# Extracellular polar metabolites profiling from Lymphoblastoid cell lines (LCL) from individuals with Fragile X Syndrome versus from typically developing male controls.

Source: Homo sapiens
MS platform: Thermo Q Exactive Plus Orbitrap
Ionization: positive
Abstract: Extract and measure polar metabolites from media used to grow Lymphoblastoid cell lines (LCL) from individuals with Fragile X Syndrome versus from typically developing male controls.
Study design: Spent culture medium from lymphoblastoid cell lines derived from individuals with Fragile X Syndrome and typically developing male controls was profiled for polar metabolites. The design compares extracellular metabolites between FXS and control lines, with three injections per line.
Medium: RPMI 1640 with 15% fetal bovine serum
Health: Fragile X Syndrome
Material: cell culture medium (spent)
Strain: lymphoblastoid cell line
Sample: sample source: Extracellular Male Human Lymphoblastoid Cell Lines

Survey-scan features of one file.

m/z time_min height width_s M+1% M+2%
163.075 2.46 3.7e5 7 - -
162.091 2.46 3.4e5 7 - -
306.264 2.46 2.2e5 7 - -
257.095 2.46 1.6e5 6 - -
305.157 2.46 1.5e5 6 - -
316.248 2.46 1.2e5 6 - -
220.043 2.46 8.9e4 6 - -
315.133 2.46 6.4e4 9 - -
279.091 2.48 3.8e5 9 14 -
72.045 2.48 3.4e5 9 - -
192.159 2.48 3.2e5 6 - -
256.175 2.48 2.5e5 4 - -
133.086 2.48 2.4e5 9 - -
862.277 2.48 2.4e5 6 52 -
325.121 2.48 2.3e5 6 - -
89.060 2.48 2.3e5 16 - -
907.335 2.48 2.0e5 6 65 -
284.206 2.48 2.0e5 7 - -
261.130 2.48 1.6e5 7 - -
466.315 2.48 1.5e5 4 - -
320.243 2.48 1.5e5 6 - -
453.343 2.48 1.2e5 6 - -
198.149 2.48 1.1e5 7 - -
202.144 2.48 8.6e4 7 - -
177.113 2.48 8.6e4 19 - -
291.133 2.48 7.4e4 9 - -
174.112 2.48 7.3e4 13 - -
163.123 2.48 7.0e4 15 - -
261.105 2.48 4.8e4 19 - -
161.082 2.48 4.7e4 12 - -
211.180 2.48 4.2e4 10 - -
155.081 2.51 2.2e5 9 - -
288.216 2.51 2.0e5 6 - -
261.036 2.51 1.9e5 12 - -
130.086 2.51 1.4e5 48 - -
271.165 2.51 1.1e5 6 - -
258.079 2.51 1.1e5 10 - -
516.215 2.51 8.7e4 6 - -
117.066 2.51 5.8e4 45 - -
231.206 2.51 4.5e4 6 - -
83.050 2.51 4.3e4 20 - -
132.981 2.51 4.1e4 48 - -
163.112 2.51 3.8e4 54 - -
134.063 2.53 2.3e5 13 - -
232.108 2.53 1.3e5 9 - -
274.201 2.53 1.1e5 15 - -
259.942 2.53 1.1e5 10 - -
279.116 2.53 6.1e4 26 - -
170.154 2.53 4.9e4 87 - -
160.983 2.53 4.5e4 38 - -
145.076 2.53 3.8e4 9 - -
237.960 2.55 9.3e4 10 - -
307.085 2.55 6.3e4 20 - -
208.097 2.55 5.1e4 33 - -
107.061 2.55 5.1e4 118 - -
135.066 2.55 4.9e4 32 - -
217.104 2.58 1.0e5 15 - -
242.284 2.58 1.0e5 23 - -
240.180 2.58 7.3e4 22 - -
130.097 2.58 7.0e4 29 - -
168.077 2.58 4.4e4 109 - -
189.113 2.58 4.2e4 35 - -
121.040 2.58 3.9e4 26 - -
228.123 2.58 3.9e4 19 - -
186.123 2.58 3.8e4 29 - -
124.041 2.58 3.7e4 29 - -
134.117 2.58 3.6e4 33 - -
142.061 2.58 2.8e4 13 - -
145.108 2.58 2.7e4 16 - -
272.163 2.60 4.9e4 12 - -
111.067 2.60 4.9e4 110 - -
150.066 2.60 4.8e4 73 - -
269.211 2.60 4.2e4 52 - -
113.082 2.60 3.9e4 76 - -
92.058 2.60 3.0e4 15 - -
144.048 2.63 1.5e5 13 - -
182.084 2.63 5.6e4 77 - -
185.128 2.63 4.9e4 39 - -
155.093 2.63 4.6e4 36 - -
136.062 2.63 4.2e4 32 - -
182.092 2.63 3.9e4 26 - -
168.102 2.63 3.4e4 10 - -
161.165 2.63 3.3e4 10 - -
184.133 2.63 3.2e4 23 - -
131.081 2.63 2.9e4 17 - -
226.012 2.65 1.8e5 15 - -
227.106 2.65 1.7e5 16 - -
178.086 2.65 1.1e5 22 - -
76.040 2.65 1.1e5 35 - -
360.362 2.65 7.5e4 28 - -
123.066 2.65 5.3e4 86 - -
140.069 2.65 4.4e4 25 - -
169.108 2.65 4.0e4 71 - -
113.103 2.65 3.9e4 80 - -
184.108 2.65 3.7e4 25 - -
150.091 2.65 3.6e4 19 - -
274.128 2.65 3.1e4 10 - -
234.917 2.65 3.0e4 10 - -
87.044 2.65 3.0e4 7 - -
311.080 2.68 6.8e4 13 - -
296.135 2.68 6.4e4 16 - -
206.103 2.68 3.8e4 15 - -
214.971 2.68 3.5e4 9 - -
281.070 2.68 3.2e4 7 - -
137.025 2.68 3.0e4 16 - -
149.071 2.68 2.7e4 12 - -
142.050 2.70 1.2e5 12 - -
249.134 2.70 8.8e4 23 - -
114.104 2.70 4.4e4 26 - -
124.043 2.70 4.2e4 7 - -
249.087 2.70 4.0e4 10 - -
113.111 2.70 3.5e4 13 - -
144.077 2.70 3.1e4 15 - -
138.128 2.70 3.0e4 29 - -
127.039 2.72 2.8e5 13 - -
152.082 2.72 1.8e5 26 - -
132.056 2.72 5.5e4 112 - -
173.128 2.72 5.5e4 25 - -
99.075 2.72 4.9e4 49 - -
197.128 2.75 3.7e4 39 - -
126.077 2.75 3.4e4 26 - -
188.107 2.77 3.7e4 10 - -
198.123 2.77 3.7e4 35 - -
177.077 2.77 3.5e4 29 - -
200.128 2.77 3.2e4 38 - -
171.185 2.80 1.0e5 31 - -
227.175 2.80 7.0e4 28 - -
238.045 2.80 5.7e4 29 - -
186.185 2.80 3.9e4 97 - -
169.072 2.80 3.8e4 9 - -
174.149 2.80 2.8e4 15 - -
332.330 2.82 3.7e5 32 28 -
138.091 2.82 9.7e4 17 - -
120.102 2.82 8.0e4 44 - -
107.967 2.82 7.4e4 33 - -
133.076 2.82 6.1e4 17 - -
150.128 2.82 5.9e4 103 - -
176.093 2.82 4.1e4 29 - -
208.144 2.82 3.8e4 16 - -
205.108 2.82 3.6e4 9 - -
113.112 2.82 3.6e4 13 - -
185.184 2.82 3.3e4 15 - -
130.164 2.82 3.3e4 19 - -
144.113 2.82 3.2e4 26 - -
181.133 2.82 3.1e4 16 - -
196.108 2.82 3.0e4 17 - -
157.994 2.82 2.8e4 9 - -
163.123 2.82 2.7e4 13 - -
173.165 2.85 5.5e4 118 - -
146.060 2.85 5.2e4 19 - -
141.077 2.85 3.6e4 28 - -
169.076 2.85 3.5e4 6 - -
152.107 2.85 3.2e4 25 - -
201.123 2.85 3.1e4 13 - -
71.069 2.85 3.0e4 36 - -
101.079 2.87 3.6e4 16 - -
127.061 2.87 2.7e4 16 - -
88.078 2.89 8.9e4 10 - -
120.056 2.89 6.0e4 31 - -
165.138 2.89 4.6e4 23 - -
156.042 2.89 4.6e4 22 - -
183.185 2.89 3.3e4 13 - -
532.353 2.89 2.9e4 12 - -
179.118 2.89 2.7e4 12 - -
121.076 2.92 4.4e4 32 - -
129.066 2.92 4.3e4 86 - -
161.082 2.92 4.0e4 16 - -
150.055 2.92 3.6e4 15 - -
111.044 2.92 2.8e4 17 - -
168.123 2.94 4.8e4 13 - -
265.075 2.97 1.2e5 12 - -
175.086 2.97 4.7e4 25 - -
113.060 2.97 3.3e4 26 - -
85.040 2.97 3.2e4 16 - -
188.128 2.99 5.7e4 76 - -
262.088 3.01 6.3e4 23 - -
367.076 3.01 2.8e4 15 - -
223.015 3.04 1.0e5 26 - -
161.071 3.04 5.9e4 16 - -
224.029 3.04 5.7e4 32 - -
166.032 3.04 3.9e4 7 - -
188.107 3.04 3.6e4 10 - -
118.069 3.06 3.9e5 19 - -
290.041 3.06 1.5e5 17 - -
225.994 3.06 1.1e5 17 - -
333.073 3.06 6.7e4 16 - -
395.107 3.06 5.1e4 26 - -
215.014 3.06 4.6e4 17 - -
260.072 3.06 4.3e4 19 - -
376.993 3.06 4.3e4 9 - -
114.104 3.06 4.2e4 22 - -
177.102 3.06 3.9e4 28 - -
183.113 3.06 3.7e4 35 - -
201.123 3.06 3.6e4 22 - -
116.053 3.09 1.7e5 22 - -
211.107 3.09 1.5e5 17 - -
359.003 3.09 1.4e5 16 - -
332.075 3.09 1.0e5 15 - -
468.022 3.09 8.9e4 16 43 -
291.049 3.09 5.9e4 12 - -
404.060 3.09 5.2e4 15 - -
164.107 3.09 3.7e4 22 - -
124.041 3.09 3.3e4 16 - -
303.114 3.09 3.1e4 20 - -
221.017 3.11 2.8e5 23 - -
296.043 3.11 2.0e5 26 - -
256.041 3.11 1.8e5 19 - -
181.108 3.11 1.4e5 20 - -
134.063 3.11 1.3e5 28 - -
298.041 3.11 1.0e5 26 - -
292.037 3.11 7.1e4 15 - -
292.046 3.11 6.3e4 15 - -
133.079 3.11 5.4e4 89 - -
76.076 3.11 5.0e4 64 - -
334.071 3.11 4.2e4 16 - -
174.149 3.11 3.5e4 29 - -
510.169 3.11 2.9e4 16 - -
145.985 3.11 2.8e4 9 - -
258.036 3.14 7.6e4 17 - -
388.341 3.14 4.4e4 77 - -
161.096 3.14 4.1e4 17 - -
331.145 3.14 4.0e4 20 - -
261.121 3.14 3.6e4 13 - -
105.034 3.16 1.4e5 25 - -
341.029 3.16 6.4e4 10 - -
680.478 3.16 3.0e4 16 - -
213.232 3.18 1.3e5 17 - -
448.053 3.18 1.2e5 15 46 59
211.119 3.18 9.7e4 20 - -
174.055 3.18 8.3e4 26 - -
180.065 3.18 6.6e4 31 - -
188.110 3.18 3.7e4 32 - -
187.098 3.18 3.5e4 26 - -
226.107 3.21 1.4e5 48 - -
339.033 3.21 1.0e5 15 - -
184.206 3.21 5.1e4 57 - -
83.050 3.21 3.5e4 28 - -
399.027 3.23 1.7e5 19 22 -
146.060 3.23 1.0e5 13 - -
203.081 3.23 8.5e4 25 - -
432.076 3.23 7.6e4 12 - -
210.017 3.23 5.0e4 28 - -
163.133 3.23 4.0e4 65 - -
94.045 3.23 3.7e4 23 - -
340.393 3.23 3.4e4 9 - -
184.169 3.23 3.3e4 35 - -
260.185 3.26 2.0e5 41 18 -
123.050 3.26 1.8e5 10 - -
326.377 3.26 9.3e4 22 - -
123.049 3.26 7.2e4 15 - -
148.097 3.26 6.7e4 120 - -
277.118 3.26 5.2e4 19 - -
753.081 3.26 4.7e4 9 - -
205.108 3.26 4.4e4 44 - -
283.175 3.26 4.0e4 35 - -
198.185 3.26 3.8e4 9 - -
183.185 3.26 3.7e4 12 - -
172.112 3.26 3.7e4 58 - -
156.157 3.26 3.3e4 13 - -
168.138 3.26 3.2e4 10 - -
227.175 3.26 3.2e4 16 - -
220.119 3.26 3.1e4 20 - -
207.124 3.26 3.0e4 38 - -
119.060 3.28 1.1e5 13 - -
369.428 3.28 3.6e4 54 - -
154.122 3.28 3.5e4 32 - -
125.090 3.28 3.4e4 28 - -
124.052 3.31 2.5e5 12 - -
247.107 3.31 8.7e4 16 - -
235.119 3.31 5.5e4 20 - -
199.108 3.31 3.9e4 22 - -
257.149 3.31 3.8e4 15 - -
251.102 3.31 3.5e4 25 - -
425.137 3.33 3.7e5 19 22 -
164.082 3.33 1.0e5 23 - -
237.134 3.33 6.7e4 16 - -
153.138 3.33 6.5e4 130 - -
157.097 3.33 6.0e4 143 - -
169.097 3.33 5.6e4 74 - -
379.130 3.33 4.4e4 10 - -
196.097 3.33 3.7e4 32 - -
134.117 3.33 3.2e4 12 - -
226.180 3.33 3.1e4 20 - -
119.049 3.33 2.9e4 10 - -
272.185 3.35 5.9e4 30 - -
179.073 3.35 5.8e4 25 - -
265.118 3.35 4.4e4 38 - -
229.191 3.35 3.8e4 77 - -
253.128 3.35 3.4e4 28 - -
97.040 3.38 2.0e5 17 - -
123.059 3.38 1.4e5 17 - -
150.058 3.38 1.3e5 16 - -
132.981 3.38 4.1e4 54 - -
111.044 3.38 3.7e4 32 - -
203.139 3.38 3.5e4 19 - -
161.082 3.38 3.3e4 25 - -
170.129 3.38 2.8e4 10 - -
330.165 3.40 6.6e4 23 - -
168.102 3.40 4.3e4 44 - -
209.092 3.40 4.3e4 9 - -
81.070 3.40 3.8e4 26 - -
206.103 3.40 3.5e4 22 - -
197.128 3.40 3.3e4 17 - -
196.133 3.40 2.6e4 12 - -
139.098 3.43 1.4e5 22 - -
186.112 3.43 8.2e4 39 - -
198.017 3.43 5.7e4 132 - -
181.097 3.43 5.6e4 57 - -
168.090 3.43 5.5e4 13 - -
198.112 3.43 4.7e4 52 - -
214.108 3.43 3.7e4 30 - -
154.912 3.43 2.8e4 25 - -
216.123 3.45 4.7e4 28 - -
140.070 3.45 4.4e4 25 - -
124.041 3.45 3.8e4 22 - -
250.093 3.45 3.6e4 10 - -
664.455 3.45 3.4e4 28 - -
141.051 3.45 3.1e4 9 - -
130.164 3.45 2.7e4 13 - -
148.042 3.48 7.7e4 17 - -
193.108 3.48 6.5e4 200 - -
184.108 3.48 5.6e4 32 - -
186.008 3.48 4.1e4 71 - -
113.112 3.48 3.7e4 23 - -
131.081 3.48 2.6e4 15 - -
126.066 3.50 3.4e5 19 - -
154.086 3.50 8.6e4 35 - -
99.067 3.50 4.1e4 30 - -
130.050 3.50 3.5e4 13 - -
115.954 3.50 3.4e4 12 - -
207.017 3.50 3.0e4 13 - -
187.108 3.50 2.8e4 15 - -
263.096 3.52 3.6e5 17 12 -
290.102 3.52 1.2e5 25 - -
170.117 3.52 5.9e4 68 - -
182.092 3.52 4.2e4 64 - -
356.115 3.52 3.4e4 9 - -
234.185 3.52 3.0e4 17 - -
129.055 3.55 5.8e4 118 - -
121.076 3.55 3.5e4 22 - -
154.123 3.55 2.9e4 13 - -
156.042 3.57 6.4e4 39 - -
130.065 3.57 4.7e4 54 - -
150.091 3.57 3.4e4 48 - -
302.123 3.57 2.9e4 7 - -
149.071 3.60 6.3e4 51 - -
108.056 3.60 6.0e4 123 - -
233.092 3.60 5.8e4 17 - -
183.113 3.60 4.8e4 36 - -
124.040 3.60 4.4e4 36 - -
269.211 3.60 4.2e4 12 - -
228.123 3.60 3.4e4 29 - -
197.103 3.62 1.7e5 15 - -
344.227 3.62 4.2e4 9 - -
520.373 3.62 3.9e4 83 - -
152.107 3.62 3.5e4 17 - -
232.118 3.62 3.4e4 17 - -
503.319 3.62 3.2e4 33 - -
141.077 3.62 2.9e4 22 - -
74.098 3.64 1.0e5 23 - -
178.097 3.64 4.8e4 74 - -
185.128 3.64 3.5e4 28 - -
114.104 3.67 5.5e4 25 - -
214.099 3.67 4.1e4 23 - -
266.138 3.67 3.2e4 20 - -
183.186 3.67 3.2e4 15 - -
133.133 3.67 3.0e4 9 - -
153.066 3.69 4.7e4 77 - -
179.118 3.69 3.7e4 12 - -
287.080 3.69 3.6e4 73 - -
139.050 3.72 2.0e5 35 - -
120.044 3.72 7.8e4 19 - -
184.097 3.72 6.0e4 26 - -
159.100 3.72 5.7e4 103 - -
195.076 3.72 5.1e4 22 - -
240.142 3.72 4.4e4 13 - -
177.077 3.72 4.2e4 46 - -
88.095 3.72 3.7e4 14 - -
214.971 3.72 3.2e4 7 - -
200.128 3.72 3.0e4 28 - -
121.040 3.74 2.5e5 19 - -
151.097 3.74 9.3e4 12 - -
162.102 3.74 5.5e4 118 - -
85.040 3.74 4.0e4 38 - -
171.153 3.74 3.3e4 10 - -
91.055 3.77 1.4e5 6 - -
120.056 3.77 1.1e5 17 - -
106.065 3.77 8.5e4 19 - -
170.106 3.77 8.5e4 12 - -
212.103 3.77 7.7e4 10 - -
234.133 3.77 7.2e4 49 - -
315.327 3.77 5.5e4 73 - -
313.175 3.77 5.1e4 99 - -
285.200 3.77 4.6e4 9 - -
160.133 3.77 4.0e4 38 - -
81.058 3.77 3.9e4 26 - -
99.100 3.77 3.6e4 46 - -
153.077 3.79 1.0e5 23 - -
199.074 3.79 7.4e4 14 - -
142.097 3.79 6.4e4 148 - -
